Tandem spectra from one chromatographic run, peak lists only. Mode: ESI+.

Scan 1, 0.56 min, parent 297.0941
50.982 <5.36>
73.901 <6.57>
90.013 <7.57>
101.060 <9.00>
110.919 <7.07>
169.048 <7.12>
179.117 <6.40>
197.124 <6.74>
297.093 <100.00>

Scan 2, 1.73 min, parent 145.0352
84.960 <6.42>
97.008 <7.51>
121.966 <17.30>
122.019 <100.00>

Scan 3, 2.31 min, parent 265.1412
52.589 <5.57>
53.592 <5.41>
58.595 <6.56>
63.851 <5.61>
78.985 <6.56>
198.426 <9.11>
205.426 <9.34>
265.140 <100.00>

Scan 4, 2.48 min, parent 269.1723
110.071 <3.67>
133.067 <3.68>
155.811 <3.95>
223.091 <16.85>
269.172 <100.00>

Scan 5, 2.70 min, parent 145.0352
62.929 <5.50>
84.960 <4.84>
97.008 <9.62>
103.956 <4.17>
117.070 <5.68>
121.966 <30.96>
122.019 <100.00>

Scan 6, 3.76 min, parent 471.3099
159.116 <4.40>
161.133 <5.23>
180.102 <100.00>
303.169 <25.02>
347.160 <24.67>
471.311 <10.11>

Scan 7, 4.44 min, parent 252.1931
50.539 <5.22>
68.685 <7.08>
68.874 <6.65>
104.276 <6.99>
107.085 <8.97>
111.238 <7.64>
112.171 <7.89>
252.192 <100.00>

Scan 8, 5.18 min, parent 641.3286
212.066 <32.25>
224.066 <100.00>
315.169 <16.75>
337.150 <47.12>
349.152 <5.22>

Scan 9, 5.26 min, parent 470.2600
80.948 <18.08>
429.231 <21.96>
447.241 <100.00>
448.243 <17.21>

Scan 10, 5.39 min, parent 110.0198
67.055 <15.36>
72.937 <8.25>
77.999 <7.54>
81.070 <4.74>
87.004 <100.00>
88.004 <4.35>
96.009 <11.98>

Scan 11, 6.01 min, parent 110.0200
67.055 <5.91>
72.937 <5.07>
77.999 <7.61>
87.004 <100.00>
96.009 <12.84>

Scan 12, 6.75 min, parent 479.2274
80.948 <100.00>
415.249 <4.12>
421.270 <13.79>
479.226 <16.46>

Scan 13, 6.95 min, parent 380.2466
60.902 <4.79>
181.165 <6.57>
321.210 <57.71>
339.221 <100.00>
340.224 <6.90>
357.230 <61.18>

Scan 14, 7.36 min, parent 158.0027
74.938 <58.20>
90.977 <47.09>
97.008 <33.84>
102.091 <21.50>
106.992 <34.03>
115.964 <100.00>
117.959 <41.09>
125.002 <76.61>
133.975 <27.88>
135.971 <22.00>

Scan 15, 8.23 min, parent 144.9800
62.929 <18.68>
103.956 <13.79>
121.966 <100.00>

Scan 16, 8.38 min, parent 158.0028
74.938 <28.39>
90.977 <74.66>
97.008 <44.82>
102.092 <15.72>
106.992 <46.48>
115.964 <80.47>
117.960 <36.72>
125.002 <100.00>
133.974 <20.61>
135.970 <12.29>

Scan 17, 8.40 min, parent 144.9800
62.929 <20.20>
103.956 <14.61>
121.966 <100.00>

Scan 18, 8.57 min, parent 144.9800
62.929 <20.45>
103.956 <13.96>
121.966 <100.00>

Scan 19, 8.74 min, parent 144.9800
62.929 <19.90>
103.956 <14.22>
121.966 <100.00>

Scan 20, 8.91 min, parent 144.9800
62.929 <20.13>
103.956 <13.22>
121.966 <100.00>

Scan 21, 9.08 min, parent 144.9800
62.929 <19.53>
103.956 <13.89>
121.966 <100.00>

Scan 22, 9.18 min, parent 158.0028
74.938 <11.26>
76.933 <5.00>
78.998 <4.38>
90.977 <100.00>
97.008 <38.35>
102.091 <17.27>
106.992 <42.60>
115.964 <17.97>
117.959 <26.00>
125.002 <83.59>

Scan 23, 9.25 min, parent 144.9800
62.929 <19.15>
103.955 <13.39>
121.966 <100.00>

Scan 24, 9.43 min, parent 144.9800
62.929 <20.12>
103.956 <12.87>
121.966 <100.00>

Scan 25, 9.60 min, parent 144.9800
62.929 <21.56>
103.955 <12.29>
121.966 <100.00>

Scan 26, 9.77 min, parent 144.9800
62.929 <18.74>
103.956 <11.61>
121.966 <100.00>

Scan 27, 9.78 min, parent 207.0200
115.964 <100.00>
133.974 <29.79>
165.991 <6.56>
184.001 <11.00>

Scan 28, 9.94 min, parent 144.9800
62.929 <20.18>
103.955 <12.21>
121.966 <100.00>

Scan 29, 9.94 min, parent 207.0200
115.964 <100.00>
133.974 <35.13>
184.002 <12.06>

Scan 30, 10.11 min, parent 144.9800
62.929 <21.23>
103.956 <12.38>
121.966 <100.00>

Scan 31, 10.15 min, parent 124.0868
116.972 <6.62>
124.087 <100.00>

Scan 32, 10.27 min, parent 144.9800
62.929 <18.18>
103.955 <12.25>
121.966 <100.00>

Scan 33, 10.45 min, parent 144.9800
62.929 <19.40>
103.955 <13.10>
121.966 <100.00>

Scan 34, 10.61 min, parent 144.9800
62.929 <19.79>
103.955 <12.21>
121.966 <100.00>

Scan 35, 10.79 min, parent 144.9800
62.929 <18.86>
103.956 <12.37>
121.966 <100.00>

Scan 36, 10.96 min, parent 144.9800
62.929 <20.41>
103.956 <13.56>
121.966 <100.00>

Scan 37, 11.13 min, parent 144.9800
62.929 <20.34>
103.955 <12.71>
121.966 <100.00>

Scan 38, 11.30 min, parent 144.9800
62.929 <18.57>
103.955 <13.12>
121.966 <100.00>

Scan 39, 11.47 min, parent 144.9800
62.929 <19.21>
103.956 <13.84>
121.966 <100.00>

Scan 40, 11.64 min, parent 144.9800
62.929 <19.18>
103.956 <12.15>
121.966 <100.00>

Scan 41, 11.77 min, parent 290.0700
125.998 <7.65>
150.993 <12.90>
163.017 <12.63>
166.970 <11.04>
222.001 <4.11>
265.043 <20.97>
267.058 <100.00>

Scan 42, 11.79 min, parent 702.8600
90.977 <61.18>
158.964 <62.21>
226.951 <100.00>
362.927 <9.66>

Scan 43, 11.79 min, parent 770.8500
90.977 <53.42>
158.964 <63.87>
226.952 <100.00>
362.926 <10.66>

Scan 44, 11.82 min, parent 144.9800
62.929 <23.60>
103.956 <23.79>
121.966 <100.00>

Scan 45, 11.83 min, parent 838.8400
90.977 <47.17>
153.963 <4.27>
158.964 <51.37>
226.952 <100.00>
226.972 <6.36>
362.927 <8.69>
430.914 <4.42>

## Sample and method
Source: Rattus norvegicus
Instrument: Q Exactive
Method: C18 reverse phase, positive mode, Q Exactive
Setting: site MI
Extract: 50% MeOH
Material: cecum
Project: CMI - SEED - Cecum Metabolomics
Tags: rat, cecum, SEED, CMI
